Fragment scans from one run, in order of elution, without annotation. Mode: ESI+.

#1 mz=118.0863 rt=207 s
#mass/charge	rel_int
106.7995	30
118.0873	100

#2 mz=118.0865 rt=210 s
#mass/charge	rel_int
78.0078	27
118.0869	100

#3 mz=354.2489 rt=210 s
#mass/charge	rel_int
97.0621	49
103.0750	51
104.0785	59
122.1034	32
133.0975	54
137.0901	57
143.0897	50
147.0994	100
155.0904	45
163.0072	52
164.8755	15
183.1013	33
191.1338	42
266.0664	59
279.8299	41
286.1099	50
294.1688	30
295.1892	43
315.0950	59
321.0905	29
335.0642	54
338.2339	54
352.2167	52
352.7138	68

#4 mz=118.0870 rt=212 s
#mass/charge	rel_int
116.9601	23
117.9374	26
118.0864	100
118.1188	23

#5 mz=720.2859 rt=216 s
#mass/charge	rel_int
136.0886	24
165.1000	22
177.0892	24
181.0493	100
182.0553	26
201.0655	30
217.1287	23
233.0893	23
235.0937	23
253.1207	23
258.0404	26
331.1436	21
331.1731	29
343.1054	36
343.1504	21
345.1603	21
347.1983	23
421.1529	32
425.2179	22
437.1308	20
467.2076	30
553.6412	22
630.1879	24
647.2798	22
673.2567	32
688.2328	21
708.9606	23
710.4064	21

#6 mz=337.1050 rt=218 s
#mass/charge	rel_int
95.0844	30
109.0650	32
133.9796	26
139.0499	25
161.1293	41
177.9915	24
193.1287	45
195.1424	26
203.1457	26
211.0816	24
223.0923	41
227.8564	38
236.1833	36
259.0795	28
278.1397	24
291.0776	36
293.0787	46
298.0583	28
334.8459	28
335.1770	100
335.2114	23

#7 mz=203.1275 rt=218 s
#mass/charge	rel_int
76.0814	48
97.0641	26
110.1077	33
115.0728	15
122.0068	9
122.0266	14
139.1097	30
162.0087	25
167.1371	30
169.1245	42
181.0974	5
185.1131	31
186.1075	30
186.9900	24
187.1358	49
188.1389	30
203.1304	100

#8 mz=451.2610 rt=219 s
#mass/charge	rel_int
110.0701	27
135.0864	33
165.1308	48
173.0770	36
225.0773	36
239.0824	35
240.0917	31
245.1357	34
282.1626	38
306.2305	30
307.0764	29
307.1914	36
311.1797	33
320.1686	43
321.0727	39
321.2223	35
336.2334	31
352.1055	29
357.8886	31
363.1883	38
388.2077	29
396.2155	29
404.2050	36
424.9069	38
431.1708	34
433.2041	28
449.2565	81
451.2621	100

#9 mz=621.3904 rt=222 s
#mass/charge	rel_int
89.0613	24
254.1436	33
257.0261	27
283.1552	21
299.1610	30
310.0796	27
313.2310	31
318.0875	28
333.9371	21
352.2211	20
355.0912	22
368.1949	33
379.2395	21
381.2320	20
400.1425	22
497.1768	25
524.3149	23
551.3755	25
569.9919	31
584.2376	20
584.3193	26
587.3073	25
612.3459	37
617.9421	22
618.2612	100
619.2626	45
619.3082	25
619.3430	48

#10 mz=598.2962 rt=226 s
#mass/charge	rel_int
122.0243	42
123.0410	46
166.0619	51
171.1001	40
181.0813	41
183.1524	51
183.8903	67
184.0722	100
203.0918	44
208.0684	42
233.0773	62
263.1688	51
265.1429	50
313.1078	46
315.1584	47
339.1338	43
356.8775	50
397.1695	50
401.2248	44
405.2086	46
443.1116	50
531.1374	44
562.2064	46
595.3074	49
595.3428	94
596.1468	40
596.2876	40
598.2937	83

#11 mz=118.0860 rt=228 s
#mass/charge	rel_int
117.9546	26
118.0860	100

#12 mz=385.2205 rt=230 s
#mass/charge	rel_int
97.0642	39
99.0859	46
109.0630	28
111.0441	38
151.0421	25
167.0677	49
177.1173	37
181.1214	38
183.0313	41
204.1300	41
225.1249	42
233.1745	33
247.1285	33
251.2016	34
284.1159	42
291.1013	26
301.0723	33
306.0738	28
307.1041	31
325.1104	44
340.1816	26
351.1697	51
351.2218	29
357.1329	45
361.0583	31
367.2681	36
369.1375	100
369.2254	44

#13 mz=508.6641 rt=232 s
#mass/charge	rel_int
85.0825	36
89.0575	100
123.0784	43
133.0860	47
146.0919	46
165.0899	50
191.0924	37
217.1552	53
279.1019	41
311.1901	47
318.1688	46
325.0995	33
340.9005	38
358.8857	33
382.1639	35
391.7484	32
404.0369	36
422.9991	32
429.2573	33
437.8878	54
442.2666	43
456.2130	33
462.2153	38
489.2430	41
490.1360	32
493.3188	35
498.4983	58
506.2715	50

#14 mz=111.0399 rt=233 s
#mass/charge	rel_int
79.0206	100
88.0231	76
88.0809	17
99.0107	74

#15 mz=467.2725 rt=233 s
#mass/charge	rel_int
121.0382	19
125.0380	20
139.0528	24
139.1155	18
147.0812	20
158.1105	19
165.1283	16
167.0703	16
169.0831	17
174.1535	22
189.0780	16
200.1084	17
205.0855	16
233.0228	17
245.1362	23
265.0945	17
269.1493	20
294.2234	21
314.9045	21
319.1804	17
321.1439	16
369.1644	19
431.2472	19
441.3058	19
451.1997	19
465.2079	26
465.2526	31
467.2664	100

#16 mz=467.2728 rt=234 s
#mass/charge	rel_int
105.9916	10
139.0746	20
143.1017	8
147.1151	8
155.1103	20
167.0646	8
169.0862	9
195.1147	9
202.1129	9
228.1237	12
253.0958	8
281.1017	8
295.2405	10
305.0385	9
308.6706	9
347.1581	9
382.8136	8
385.0923	8
389.2190	10
407.2123	9
412.6661	8
431.2193	13
433.2291	8
450.2700	16
465.2455	21
465.2788	11
465.5512	9
467.2736	100

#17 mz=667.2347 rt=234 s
#mass/charge	rel_int
136.0331	36
141.0520	35
155.1078	36
173.1293	31
185.1028	34
209.1510	31
223.0776	32
263.9694	36
266.1346	36
336.1314	39
355.1861	42
367.2382	31
383.1832	32
440.0958	33
440.1500	31
462.1944	31
465.2038	31
469.2387	31
479.2650	31
506.9005	30
532.3343	53
585.3531	31
611.8889	37
632.3365	32
633.3167	37
665.3248	32
665.3810	36
667.2387	100

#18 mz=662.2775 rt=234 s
#mass/charge	rel_int
119.0887	33
133.0907	33
134.0465	30
154.0820	29
171.0665	27
171.1211	27
177.0513	32
181.0594	34
209.0793	100
214.1369	31
219.1049	27
225.1102	31
265.1431	28
327.1174	32
343.1988	30
349.1611	31
351.2146	35
352.1914	29
371.2338	26
389.1837	27
417.1463	28
431.1007	27
438.1295	42
451.2843	29
490.2686	33
542.1672	29
606.0217	33
645.8452	30

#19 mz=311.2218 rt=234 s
#mass/charge	rel_int
99.0464	45
107.0894	65
125.0959	42
127.1095	56
129.0533	51
141.0945	51
159.1120	52
162.0417	89
166.1646	13
181.1269	100
189.1328	61
193.1537	73
207.0976	76
211.1674	56
212.1893	36
217.1378	66
220.1006	80
224.1865	33
225.1102	55
275.2018	65
282.2161	60
285.0720	49
290.2271	46
293.2014	31
295.1586	38
297.9795	33
304.0775	44

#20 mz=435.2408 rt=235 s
#mass/charge	rel_int
97.0621	43
110.9416	34
131.0733	44
137.0622	47
147.1223	35
153.0916	35
165.0849	49
173.0666	34
178.9796	40
205.0828	36
207.1348	45
213.1064	35
231.1210	40
243.1252	52
292.0622	48
296.9132	34
314.9399	35
335.2536	46
357.2309	33
366.3549	35
391.2336	36
397.2490	36
399.1985	64
417.2177	34
418.2498	42
423.6622	47
433.2348	38
435.2362	100

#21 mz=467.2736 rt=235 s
#mass/charge	rel_int
107.0503	14
109.1004	13
121.0360	16
125.0972	18
139.0549	29
140.0527	18
150.1031	20
167.0703	16
187.1096	12
217.1554	14
241.1432	13
249.1548	18
250.1473	12
251.1293	14
265.2175	13
266.1540	18
373.0746	15
378.1835	14
384.9713	15
406.1659	15
406.9916	16
420.2931	16
431.2782	15
434.2309	17
435.2474	13
442.8901	17
465.2555	30
467.2765	100

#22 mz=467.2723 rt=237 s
#mass/charge	rel_int
109.1024	9
120.0930	10
125.0891	7
125.1047	7
139.0512	19
167.0728	9
170.1109	8
193.1240	10
215.1386	8
257.1185	8
263.1333	9
271.1554	7
289.1442	8
313.0727	8
313.3013	8
317.9030	7
324.0717	7
342.2454	8
344.1826	7
351.2665	10
412.3994	8
416.2272	8
426.1328	10
431.2177	8
449.2664	13
457.2540	8
465.2857	14
467.2731	100

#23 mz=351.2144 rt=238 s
#mass/charge	rel_int
105.0725	33
177.0114	46
182.9291	36
201.1924	35
211.0612	10
212.9804	26
213.0878	37
287.1834	31
293.1671	30
318.2043	38
333.1744	38
336.2477	25
342.2011	46
349.2090	36
351.2119	100

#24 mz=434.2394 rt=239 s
#mass/charge	rel_int
81.0712	58
122.0375	72
133.0837	67
171.0299	58
176.0764	74
181.0518	64
189.1217	63
191.1419	64
211.0208	73
213.1189	75
227.1184	62
251.1605	57
258.1299	86
272.0464	59
301.0446	58
304.1264	72
312.9283	62
317.1661	63
326.9193	65
341.1428	59
359.7636	58
379.2509	59
383.2100	64
387.1936	61
399.1885	62
414.2300	69
416.2717	79
432.2424	100

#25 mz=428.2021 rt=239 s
#mass/charge	rel_int
83.0521	78
99.0819	79
123.0431	85
132.0834	85
133.0882	65
169.0830	63
173.1161	82
181.0491	72
181.1214	72
183.0985	78
209.1249	84
215.1560	100
233.0742	68
235.1700	72
272.9456	59
285.2025	66
291.1928	79
297.1356	75
299.2021	65
299.7697	65
331.1962	81
355.1857	88
363.1349	68
373.1894	60
392.2050	81
393.1898	62
393.2213	74
409.1236	76

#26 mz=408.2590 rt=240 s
#mass/charge	rel_int
93.0714	21
98.1049	22
102.0683	37
107.0832	22
109.1003	24
125.0916	25
147.0595	26
167.0626	22
173.0978	26
189.1081	23
203.1268	26
213.0930	20
213.1090	22
214.1455	20
217.0820	35
217.1409	28
228.1296	22
231.1192	33
245.1637	31
251.1638	22
283.1484	22
285.6931	29
343.1801	22
357.8847	22
368.1032	22
373.2185	100
374.2195	31
389.2423	21

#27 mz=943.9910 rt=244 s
#mass/charge	rel_int
162.0618	28
171.1340	26
242.1506	26
279.0655	23
371.2375	26
377.1788	28
395.1121	24
400.1703	28
403.2144	27
416.2314	30
416.8968	29
435.1882	28
439.1160	29
447.2516	33
467.1479	34
533.2976	26
541.1491	27
613.8965	30
642.9683	29
649.0771	26
664.0425	25
707.0887	31
737.5086	24
817.4009	34
857.5015	32
905.8110	25
927.2966	29
943.9946	100

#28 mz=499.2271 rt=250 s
#mass/charge	rel_int
111.0714	17
147.0836	14
163.1239	21
167.0728	17
183.1147	19
202.1269	15
249.1138	13
260.9194	12
261.1090	100
262.1121	30
263.1237	13
268.0220	11
268.9633	11
278.0833	14
278.1828	11
298.0617	13
331.1891	19
335.0933	14
394.2985	12
398.2915	19
414.8737	14
419.2584	11
422.8358	10
440.9968	13
444.1878	16
450.2289	12
463.2119	10
478.3208	13

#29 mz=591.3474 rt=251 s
#mass/charge	rel_int
89.0575	11
97.0248	12
125.0958	16
127.1116	15
158.0929	12
190.0797	15
191.0897	16
208.1429	18
218.1142	16
233.1333	20
237.1160	11
278.1899	100
278.2324	16
278.7500	18
279.1961	22
284.9307	13
344.2304	12
353.2103	22
397.2447	12
421.3082	12
444.6528	13
471.0227	13
486.3233	13
498.1078	13
502.6793	18
547.1960	13
570.4996	18
573.3521	16

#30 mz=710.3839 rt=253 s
#mass/charge	rel_int
183.0824	19
191.0842	21
207.0659	24
233.1297	15
246.0795	17
267.1341	18
275.1703	21
278.1873	100
279.1915	25
280.1856	15
299.1265	21
317.1661	15
320.1364	14
337.1816	20
369.8826	18
381.2046	15
387.2836	15
443.2706	31
483.1064	17
502.1401	15
528.2869	16
592.7007	21
627.1577	22
649.3605	16
653.4601	15
671.7486	19
706.4701	18
708.8604	15

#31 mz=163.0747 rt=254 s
#mass/charge	rel_int
84.9598	20
89.0594	6
105.0343	27
106.0427	14
123.0410	16
125.0514	14
133.0815	2
155.8489	2
163.0724	100

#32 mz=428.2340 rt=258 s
#mass/charge	rel_int
147.0763	56
173.1291	49
183.0958	48
195.0173	67
195.1006	53
206.0916	73
224.1208	49
239.1252	54
250.0150	47
271.2437	68
295.1855	81
317.1661	62
340.9996	56
349.2425	51
371.1492	54
377.2065	59
387.1762	77
387.2249	57
391.2096	68
393.2253	64
394.2864	100
395.2858	57
410.2704	54
411.1970	47
412.2700	51
426.2312	64
426.2722	49
428.2376	54

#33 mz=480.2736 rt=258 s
#mass/charge	rel_int
91.0571	100
124.0795	97
179.1151	68
181.1214	72
193.1590	73
201.0035	69
207.0716	55
225.0831	66
227.1217	55
249.1420	78
256.9941	62
261.1088	65
263.9756	72
270.0925	85
337.1596	70
339.9542	73
355.2194	62
364.2116	62
441.1636	85
441.2513	61
442.1830	72
442.2582	59
443.2831	58
445.2315	57
453.8411	54
460.2684	62
461.2926	66
462.3221	61

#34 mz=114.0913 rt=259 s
#mass/charge	rel_int
79.5959	22
114.0925	100

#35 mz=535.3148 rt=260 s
#mass/charge	rel_int
87.0447	96
91.0742	97
139.0662	75
199.1477	71
216.1427	71
231.1027	70
236.1282	70
240.0761	77
253.0955	64
259.1338	84
283.1015	68
287.1935	97
290.0981	75
322.1206	81
327.1998	96
333.2144	62
351.2180	77
379.2006	85
380.2155	72
419.2256	88
427.3072	100
477.2734	80
483.2506	87
491.0431	64
491.9201	72
498.2853	68
500.2264	61
502.3094	83

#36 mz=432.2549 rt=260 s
#mass/charge	rel_int
111.0776	72
123.0453	67
127.0757	38
133.0195	63
135.0817	76
158.9614	55
163.0375	58
191.1117	56
209.0416	67
209.1192	50
210.1151	67
227.1457	56
246.7348	81
293.1705	46
313.0866	90
313.2309	69
322.2383	68
323.1490	64
332.1918	72
335.2496	58
357.0352	72
378.2566	44
395.2068	49
395.2846	100
397.2230	44
403.1942	55
408.8261	49
418.2006	47

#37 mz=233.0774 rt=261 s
#mass/charge	rel_int
95.0844	13
99.9883	30
100.0360	35
113.0558	33
121.0950	17
169.1606	28
173.0795	29
199.1337	13
204.0647	34
215.1707	21
216.9532	10
217.1014	21
233.0774	100

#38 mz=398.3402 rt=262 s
#mass/charge	rel_int
125.0936	25
127.0713	48
145.0152	32
149.0940	13
163.0427	24
168.0714	50
175.0414	94
176.0423	35
223.1280	41
232.1345	32
245.1015	37
245.1217	35
246.1202	40
257.1377	39
267.9504	28
271.1509	44
290.1423	44
327.0921	36
338.2303	42
379.2241	42
381.2631	25
384.3903	34
394.6737	30
398.3390	100

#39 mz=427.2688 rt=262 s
#mass/charge	rel_int
143.1040	56
149.0600	38
164.1055	100
167.1089	35
178.9981	45
185.1223	44
203.0904	49
209.1222	49
223.0954	49
237.1100	47
253.1937	37
254.1436	37
261.1572	37
265.0880	44
275.2002	57
293.1094	43
315.1515	48
333.2400	36
347.2098	47
357.2345	41
359.2325	52
367.1885	40
369.2294	36
378.2221	52
389.0777	43
409.2245	46
414.5015	40
425.2020	49

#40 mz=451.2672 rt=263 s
#mass/charge	rel_int
97.0621	26
121.0382	28
131.1074	29
176.0370	28
181.0493	25
190.1182	32
191.1063	23
223.1340	22
227.1185	32
245.1370	100
258.1396	21
266.1475	30
271.0868	28
271.1653	22
273.1823	24
295.1311	25
306.1713	25
379.9677	24
393.2296	25
397.2014	28
402.9271	26
403.2424	21
416.2358	22
419.2341	21
435.2049	21
448.3418	25
449.2525	22
449.3310	36

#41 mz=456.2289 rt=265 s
#mass/charge	rel_int
87.9280	41
101.0646	43
143.1063	40
177.1226	26
194.1578	35
206.9230	36
211.0942	42
212.1602	29
227.0739	39
231.0846	30
236.1711	25
239.1224	100
240.1339	28
245.1457	27
260.8777	22
267.1172	61
285.1087	27
302.1046	25
303.2390	27
312.9566	27
313.1149	26
383.2101	33
411.1770	31
437.1228	34
437.2081	24
437.2849	42
441.1971	29
456.2282	53

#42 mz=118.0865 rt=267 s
#mass/charge	rel_int
83.0141	16
87.4570	18
118.0879	100

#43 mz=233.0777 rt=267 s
#mass/charge	rel_int
125.0958	39
170.9598	30
180.8808	25
191.0623	26
200.0803	64
201.9404	22
201.9857	15
202.2457	17
214.9695	42
215.1911	36
215.8361	24
216.1370	33
217.1025	37
217.1413	100
228.0335	26
233.0800	73

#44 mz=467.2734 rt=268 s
#mass/charge	rel_int
121.0381	30
121.0709	53
128.0659	28
157.1237	52
170.1082	53
184.0817	47
187.0551	49
234.0860	39
236.7794	27
263.1075	44
267.1114	33
272.2465	27
281.1015	31
295.0695	51
303.0901	41
303.1870	30
308.0594	53
375.2585	33
376.2218	29
417.2336	50
423.1913	32
429.2202	37
449.2518	33
451.2839	29
464.2563	40
465.2408	28
465.2736	61
467.2679	100

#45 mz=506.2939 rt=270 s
#mass/charge	rel_int
163.0783	57
181.1242	30
189.1082	44
192.8278	59
208.1316	39
209.1194	45
213.1431	33
214.0816	39
227.1272	100
227.1759	58
230.0222	49
245.1376	65
246.1546	39
263.1109	33
284.1582	42
297.0468	32
297.0982	36
301.1656	42
301.2139	53
341.2019	30
415.1372	31
417.0512	39
447.1509	32
451.2336	32
453.2578	36
471.2522	81
471.3079	31
493.2133	33

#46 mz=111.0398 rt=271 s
#mass/charge	rel_int
78.0007	52
79.0188	54
87.0040	48
97.0229	50
99.0146	100
100.0340	56

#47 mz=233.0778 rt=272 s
#mass/charge	rel_int
119.0842	32
169.0829	33
173.0846	32
209.9334	24
214.9256	26
217.1093	30
220.1976	36
233.0774	100

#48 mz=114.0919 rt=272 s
#mass/charge	rel_int
113.0555	19
113.1065	25
114.0920	100

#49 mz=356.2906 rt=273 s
#mass/charge	rel_int
97.1013	35
98.0674	24
103.0508	22
110.0201	29
143.0825	33
187.1911	32
195.0619	22
212.2371	71
213.2408	23
237.0793	28
249.1609	27
249.2457	28
264.2212	28
266.2512	24
273.1790	26
278.2477	44
279.2515	26
295.0662	24
296.2578	100
297.2570	64
298.2505	32
315.0421	24
319.1839	26
321.1830	26
339.2673	44
341.2017	25
354.2349	30
356.2910	57

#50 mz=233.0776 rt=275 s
#mass/charge	rel_int
125.0647	45
157.0872	38
167.9451	39
178.9955	40
205.0087	39
208.1287	11
210.0431	8
211.0152	42
211.0643	53
216.0552	28
233.0753	100

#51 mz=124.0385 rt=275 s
#mass/charge	rel_int
91.0268	75
93.0196	67
100.0343	100
109.0401	59

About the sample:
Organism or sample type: Homo sapiens
Mass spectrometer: maXis
Sample: method: C18 positive ESI, maXis Q-TOF; material: skin swab, Foot; time: week 5.5; treatment: common beauty products applied; clinical group: healthy
Data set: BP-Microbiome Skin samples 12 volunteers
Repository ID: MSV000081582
